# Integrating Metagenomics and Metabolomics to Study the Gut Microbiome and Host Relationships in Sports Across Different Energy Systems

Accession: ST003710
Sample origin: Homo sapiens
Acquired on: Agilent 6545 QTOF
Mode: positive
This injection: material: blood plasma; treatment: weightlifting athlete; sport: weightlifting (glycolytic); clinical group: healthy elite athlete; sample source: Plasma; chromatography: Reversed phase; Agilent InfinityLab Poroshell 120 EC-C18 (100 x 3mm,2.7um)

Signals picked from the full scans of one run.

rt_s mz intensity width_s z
33 67.998 2.6e4 3 -
33 86.993 2.1e4 3 -
33 572.835 1.8e4 4 -
33 58.998 1.4e4 3 -
33 71.952 1.4e4 3 -
33 216.950 1.1e4 5 -
33 56.965 9.5e3 3 -
34 288.922 8.2e4 3 -
34 90.977 1.6e4 3 -
36 112.896 7.8e4 4 -
36 114.893 3.4e4 4 -
36 140.069 2.3e4 3 -
36 96.922 2.2e4 4 -
36 191.041 1.4e4 6 -
36 98.919 9.9e3 4 -
36 80.948 9.2e3 4 -
37 104.107 4.1e4 4 -
37 403.008 3.8e4 4 -
37 396.999 3.0e4 4 -
37 418.982 2.4e4 4 -
37 203.053 1.9e4 4 -
38 162.113 2.0e5 4 1
38 337.062 1.9e5 4 1
38 118.086 1.7e5 4 1
38 359.044 9.0e4 4 1
38 353.036 6.9e4 5 1
38 381.026 4.8e4 4 -
38 375.018 4.0e4 4 -
38 651.134 3.3e4 3 1
38 103.039 2.3e4 4 -
38 102.092 1.8e4 4 -
38 689.089 1.4e4 3 -
39 315.081 7.9e5 5 1
39 204.123 1.1e5 4 1
39 629.152 6.8e4 4 1
39 331.053 4.1e4 5 1
39 144.102 2.7e4 4 -
39 645.125 2.0e4 3 1
39 229.155 1.7e4 4 1
39 943.225 1.7e4 3 -
39 182.043 1.5e4 5 -
39 667.107 1.3e4 4 -
39 142.086 1.3e4 4 -
39 257.075 1.2e4 6 -
39 169.035 1.1e4 4 -
39 85.029 9.6e3 4 -
40 974.154 1.1e4 4 1
40 160.061 1.1e6 11 1
40 132.066 6.5e5 10 1
40 293.098 5.5e5 10 1
40 114.055 2.6e5 10 1
40 247.093 9.0e4 10 1
40 86.060 4.8e4 10 1
40 952.172 2.1e4 6 1
40 101.047 1.5e4 10 -
40 660.082 1.3e4 6 1
40 623.135 9.2e3 6 1
41 930.191 5.2e4 8 1
41 102.055 3.4e4 12 -
41 638.100 3.0e4 9 1
41 74.060 1.4e4 10 -
41 56.050 1.1e4 11 -
42 317.056 1.3e4 20 1
47 169.036 1.1e5 4 -
47 204.123 9.1e4 4 1
47 346.010 2.4e4 14 -
47 126.030 2.0e4 4 -
47 302.020 1.9e4 21 1
47 141.041 1.9e4 4 -
47 142.086 1.8e4 4 -
47 152.009 1.7e4 4 -
47 144.102 1.2e4 4 -
47 347.016 1.2e4 17 1
47 137.046 9.6e3 3 -
49 136.076 1.3e5 4 1
49 123.044 1.0e5 4 1
49 119.049 7.1e4 4 1
49 165.055 2.3e4 4 1
49 95.049 2.0e4 4 1
49 147.044 1.9e4 5 -
49 77.039 1.7e4 4 -
49 121.065 1.3e4 4 -
49 118.065 9.7e3 3 -
50 315.114 1.0e4 19 -
53 136.039 1.1e4 4 -
55 153.066 2.3e4 5 1
58 229.155 2.8e4 8 1
60 218.139 1.8e4 6 1
81 100.076 2.9e4 5 1
83 120.081 6.9e5 6 1
83 103.054 2.8e5 6 1
83 77.039 6.7e4 7 1
83 105.045 1.3e4 5 -
83 95.049 1.3e4 7 1
83 118.065 1.1e4 6 -
84 107.049 2.5e4 6 1
84 166.086 2.2e4 6 1
84 119.073 1.2e4 5 -
102 181.072 1.9e4 7 1
106 922.010 9.9e4 607 -
106 78.997 1.2e4 322 -
113 232.155 1.1e4 7 1
120 126.092 1.3e4 6 -
122 923.013 2.2e4 559 -
127 72.937 2.4e4 463 -
140 114.092 1.5e4 5 -
148 188.071 5.5e5 5 1
148 146.060 3.0e5 5 1
148 118.065 2.3e5 5 1
148 144.081 2.1e5 5 1
148 143.073 8.7e4 5 -
148 132.081 8.5e4 5 1
148 205.098 7.0e4 5 1
148 159.092 7.0e4 5 1
148 170.060 6.4e4 5 1
148 117.058 5.4e4 5 -
148 115.055 5.1e4 5 1
148 142.066 5.0e4 5 -
148 130.065 4.7e4 6 1
148 117.070 2.4e4 5 -
148 160.076 1.4e4 6 1
177 188.071 2.5e4 4 1
183 99.948 1.2e4 402 -
187 246.170 9.3e3 4 -
190 195.088 1.6e4 3 -
194 246.170 1.4e4 4 1
196 585.375 1.1e4 9 1
200 130.050 2.9e4 4 1
200 287.100 1.2e4 4 -
236 212.118 1.3e4 5 -
244 319.166 1.0e4 4 -
268 260.186 1.2e4 4 1
276 304.212 1.6e4 4 1
317 130.065 1.1e4 4 1
320 98.984 3.0e4 12 -
323 601.266 1.0e4 5 1
328 286.202 1.5e4 4 1
332 585.272 4.2e5 4 1
332 299.139 1.1e4 4 -
332 300.147 1.1e4 4 -
332 285.124 9.5e3 3 -
378 363.217 5.3e4 4 1
378 310.201 9.6e3 4 1
380 288.217 6.6e4 4 1
381 332.243 1.4e4 4 1
420 271.207 1.3e4 4 -
425 332.070 1.9e5 4 1
425 121.040 4.5e4 4 1
425 164.082 3.1e4 4 1
425 95.060 2.4e4 4 1
428 348.065 3.0e4 4 1
428 111.055 1.4e4 4 -
436 314.233 5.4e4 4 1
449 314.233 2.9e4 5 1
455 585.273 8.5e5 4 1
455 299.139 1.3e4 4 1
455 568.245 1.1e4 4 1
455 285.124 9.4e3 4 1
467 328.249 1.1e4 6 1
468 585.271 1.4e4 5 1
472 316.249 1.6e5 4 1
472 257.175 1.0e4 4 -
481 158.154 4.3e4 5 1
481 102.092 9.6e3 5 -
489 261.055 1.1e4 4 -
489 260.047 9.7e3 4 -
494 512.335 2.1e4 7 1
512 342.265 2.4e4 4 1
512 343.296 1.8e4 4 1
513 240.233 2.9e4 5 1
514 301.285 1.7e4 4 -
516 583.256 1.7e4 4 1
516 1093.307 1.4e4 7 -
516 1093.180 1.3e4 8 1
516 1093.055 9.2e3 10 2
517 288.290 6.4e4 4 -
518 979.724 5.0e4 8 3
518 882.054 1.0e4 9 -
518 881.954 9.5e3 9 -
519 979.613 3.8e4 8 3
519 979.500 2.5e4 7 3
519 881.853 1.0e4 7 -
519 979.390 9.1e3 7 -
520 1085.929 4.6e4 8 2
520 1086.556 3.1e4 9 -
520 1085.805 2.6e4 9 2
520 965.495 2.0e4 9 3
520 965.383 1.7e4 8 3
520 633.256 1.4e4 4 1
520 1085.679 1.2e4 10 -
520 965.272 9.8e3 10 3
521 1086.180 6.3e4 9 -
521 1086.055 6.0e4 8 -
521 1086.681 1.8e4 9 -
522 1086.237 9.1e3 12 -
523 288.290 1.3e5 4 1
525 342.264 1.8e4 5 1
528 1087.312 2.5e4 9 1
529 149.024 7.6e4 5 1
529 1087.187 2.1e4 10 1
529 1087.062 1.9e4 9 2
529 1086.934 1.3e4 10 2
529 121.029 1.2e4 5 -
530 1087.688 1.2e4 11 -
530 1071.180 1.1e4 9 1
531 1071.429 1.3e4 9 -
532 1071.304 1.4e4 8 -
532 1071.053 9.9e3 9 2
533 342.265 1.6e4 4 1
536 288.291 8.0e5 4 1
536 106.086 1.6e4 5 1
544 209.060 9.9e3 5 1
548 368.280 3.2e4 4 1
549 228.269 1.6e4 5 1
550 288.291 8.1e5 5 1
550 289.327 1.4e4 4 -
550 270.280 1.2e4 6 1
551 230.248 4.3e4 5 1
553 209.118 3.5e4 4 1
554 344.280 5.4e4 5 1
554 244.264 1.1e4 5 1
555 332.316 1.3e4 5 1
555 286.144 1.2e4 5 -
557 98.984 5.0e4 6 -
565 1087.130 1.4e4 8 1
566 1087.317 1.3e4 8 1
566 1087.255 1.3e4 10 1
566 1087.066 1.1e4 7 -
566 1087.378 1.1e4 8 1
567 1079.189 1.2e4 8 -
567 1087.191 1.1e4 9 1
567 1079.251 9.8e3 10 1
567 1079.312 9.7e3 10 -
567 1079.061 9.3e3 10 1
568 1079.125 1.0e4 9 1
581 583.254 1.1e4 7 1
590 370.296 5.5e4 4 1
592 231.044 4.2e4 4 1
592 230.037 3.3e4 4 -
592 266.013 1.9e4 4 1
592 232.034 1.3e4 4 -
592 326.035 1.2e4 4 -
596 371.328 1.0e4 4 1
597 415.212 3.2e5 5 1
597 119.085 1.8e5 5 1
597 437.194 6.1e4 5 1
597 135.080 5.2e4 5 1
597 453.168 4.9e4 5 1
597 281.138 3.2e4 5 1
597 468.309 1.3e4 4 -
597 432.238 1.2e4 4 -
598 107.086 2.5e4 5 1
600 251.128 2.8e4 5 1
603 316.322 8.7e4 4 1
604 288.254 1.6e4 4 1
606 264.269 1.7e4 4 -
606 380.257 9.3e3 6 1
609 270.316 5.8e4 5 1
612 299.139 2.5e4 4 1
612 585.270 2.0e4 4 1
612 584.263 1.4e4 4 -
613 468.310 1.2e5 4 1
616 316.322 4.2e5 4 1
624 518.325 3.4e4 4 1
624 494.325 1.9e4 5 1
627 542.325 4.3e4 5 1
628 105.033 9.6e3 5 1
629 316.322 3.9e5 5 1
629 149.060 2.0e4 5 1
629 337.105 1.3e4 5 1
630 512.336 4.2e4 5 1
632 372.311 2.1e4 4 1
632 518.325 1.8e4 4 1
637 304.300 1.0e5 6 1
639 494.325 1.6e5 5 1
639 299.139 1.9e4 5 1
639 585.270 1.5e4 5 1
639 584.263 1.2e4 5 -
640 482.325 1.6e4 5 1
641 223.064 1.2e4 4 1
649 337.274 1.7e4 5 1
649 478.293 1.7e4 5 1
653 1039.673 5.2e4 3 1
653 1063.637 1.5e4 3 1
653 502.294 1.4e4 4 1
653 603.293 1.2e4 5 1
653 619.258 1.1e4 5 1
653 361.274 1.1e4 5 -
653 562.308 9.6e3 5 1
654 520.342 1.2e6 5 1
654 184.074 1.8e5 5 1
654 542.322 9.7e4 5 1
654 558.296 2.7e4 4 1
654 125.000 1.7e4 4 -
654 104.107 1.4e4 6 -
654 502.329 9.8e3 5 1
655 482.325 1.5e5 5 1
655 398.327 1.7e4 8 1
655 504.307 1.0e4 5 1
656 568.341 4.5e4 4 1
657 544.341 3.0e5 4 1
657 566.323 1.9e4 4 1
657 223.133 1.1e4 5 -
664 478.294 1.4e5 4 1
664 526.293 4.9e4 4 1
664 337.274 1.9e4 4 1
665 502.293 9.7e4 5 1
667 568.340 1.9e5 4 1
667 542.322 1.0e5 7 1
667 1061.655 5.5e4 5 1
667 558.296 2.7e4 7 1
667 502.329 2.4e4 6 1
667 1092.585 1.7e4 6 1
667 1050.657 1.6e4 4 2
667 1021.626 1.4e4 4 1
667 791.986 1.3e4 4 2
667 619.258 1.2e4 7 1
667 562.309 9.8e3 8 1
667 806.462 9.7e3 4 -
668 521.346 1.3e6 6 1
668 1039.676 1.1e6 4 1
668 520.461 2.8e5 4 -
668 184.073 8.9e4 6 1
668 104.107 7.3e4 7 1
668 1066.130 2.2e4 4 2
668 806.965 1.5e4 4 2
668 547.299 1.3e4 6 2
668 546.797 1.1e4 4 -
668 1077.629 1.0e4 4 2
669 1063.674 4.2e5 6 1
669 1087.672 8.8e4 5 1
669 1085.656 2.4e4 4 1
669 1063.158 1.2e4 4 -
669 125.000 9.6e3 5 -
670 544.342 1.2e6 5 1
670 582.296 1.2e4 5 1
671 566.322 4.6e4 5 1
676 424.343 1.3e5 5 1
676 448.343 9.4e3 4 1
677 570.356 1.1e4 4 1
680 298.347 1.7e5 6 1
680 508.340 2.0e4 5 1
683 496.345 1.5e6 5 1
683 184.074 4.0e5 5 1
683 991.675 3.0e5 4 1
683 518.323 1.2e5 5 1
683 1013.656 4.5e4 4 1
683 125.000 3.4e4 4 -
683 534.297 3.3e4 5 1
683 104.107 2.2e4 5 -
683 1003.660 2.0e4 4 -
683 478.330 1.7e4 5 1
683 595.259 1.5e4 5 1
683 1044.586 1.4e4 4 1
683 755.987 1.2e4 4 2
683 770.965 9.8e3 4 -
683 1080.562 9.3e3 5 1
684 1015.633 2.5e4 5 1
684 98.984 1.1e4 6 -
687 546.356 5.4e4 4 1
689 570.356 8.3e4 4 1
689 431.316 2.5e4 4 1
691 118.086 9.7e3 30 -
692 332.332 1.1e4 6 1
695 454.293 6.7e4 4 1
695 235.170 1.8e4 5 -
699 522.797 1.4e4 6 -
699 755.987 1.3e4 7 2
700 991.680 1.5e6 5 1
700 497.348 1.5e6 7 1
700 496.435 5.7e5 4 -
700 496.458 4.1e5 5 -
700 496.482 3.1e5 4 -
700 184.074 1.7e5 5 1
700 104.107 9.7e4 7 1
700 478.330 4.3e4 6 1
700 1018.129 3.0e4 5 2
700 523.299 1.7e4 6 2
700 125.000 1.6e4 6 -
700 313.274 1.3e4 10 1
700 524.300 1.2e4 7 2
700 258.110 1.2e4 5 -
700 770.464 1.1e4 6 2
700 515.313 9.6e3 6 2
701 546.356 2.0e5 6 1
701 1041.689 9.8e4 5 1
701 498.393 4.1e4 5 -
701 1003.656 3.0e4 7 2
701 1029.629 1.3e4 5 1
702 1013.655 7.2e4 7 1
702 1015.638 3.6e4 8 1
702 1002.656 2.1e4 6 -
702 1044.585 2.1e4 8 1
702 595.258 1.3e4 8 1
702 402.357 1.1e4 8 1
703 518.323 1.4e5 9 1
703 534.297 3.7e4 8 1
703 538.309 9.9e3 9 -
703 1080.563 9.2e3 4 1
705 400.343 1.8e5 4 1
